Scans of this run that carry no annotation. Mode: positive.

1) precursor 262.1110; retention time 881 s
#m/e|abundance
73.0474|53
89.8739|4
91.0580|44
161.0821|10
219.1536|19
221.0848|9
239.0954|100
241.8277|5

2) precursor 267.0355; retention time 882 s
#m/e|abundance
73.0474|100
91.0579|94
211.0273|7
219.9305|6
225.0441|7
227.0219|11
229.0016|37
247.0116|5
248.9898|6
251.0041|7
252.9833|24
265.0198|21
267.0354|23

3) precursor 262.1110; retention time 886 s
#m/e|abundance
73.0474|42
91.0579|51
221.0839|11
239.0950|100

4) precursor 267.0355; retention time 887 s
#m/e|abundance
73.0474|100
91.0579|93
211.0277|7
225.0428|6
227.0230|12
229.0017|39
247.0127|6
248.9895|5
251.0050|9
252.9832|29
265.0200|23
267.0349|19

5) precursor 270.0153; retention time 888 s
#m/e|abundance
73.0473|100
91.0579|100
107.9740|63
203.8652|60

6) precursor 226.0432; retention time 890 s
#m/e|abundance
86.9236|6
92.0201|6
226.0432|100

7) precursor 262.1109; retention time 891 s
#m/e|abundance
73.0474|44
91.0579|51
221.0847|13
239.0951|100

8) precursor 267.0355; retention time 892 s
#m/e|abundance
73.0475|100
91.0579|85
211.0272|5
225.0419|7
227.0223|11
229.0015|40
248.9887|4
251.0043|8
252.9836|28
265.0196|24
267.0350|23

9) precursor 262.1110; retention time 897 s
#m/e|abundance
73.0475|43
91.0579|44
221.0849|14
239.0951|100

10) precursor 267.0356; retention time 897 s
#m/e|abundance
73.0474|100
91.0579|93
211.0275|5
225.0426|6
227.0221|12
229.0015|37
240.9471|4
247.0122|6
248.9902|6
251.0043|10
252.9836|28
265.0201|26
267.0352|24

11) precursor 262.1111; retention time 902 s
#m/e|abundance
73.0475|58
91.0579|59
221.0851|14
239.0953|100
239.1230|5

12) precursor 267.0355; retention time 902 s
#m/e|abundance
73.0474|100
91.0579|97
211.0270|7
225.0423|7
227.0223|11
229.0018|37
240.9466|5
247.0119|6
251.0041|11
252.9835|28
265.0201|23
267.0353|23

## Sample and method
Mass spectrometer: Q Exactive HF
Preparation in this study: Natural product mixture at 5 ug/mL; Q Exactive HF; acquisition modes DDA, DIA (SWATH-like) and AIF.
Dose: 5 ug/mL
Run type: standard
Method: data-dependent acquisition (DDA), Q Exactive HF
Material: mixture of natural product standards
Title: DDA, DIA and AIF comparison of a mixture of Natural Products.
Keywords: DDA MS/MS, DIA, AIF, Natural Products
Repository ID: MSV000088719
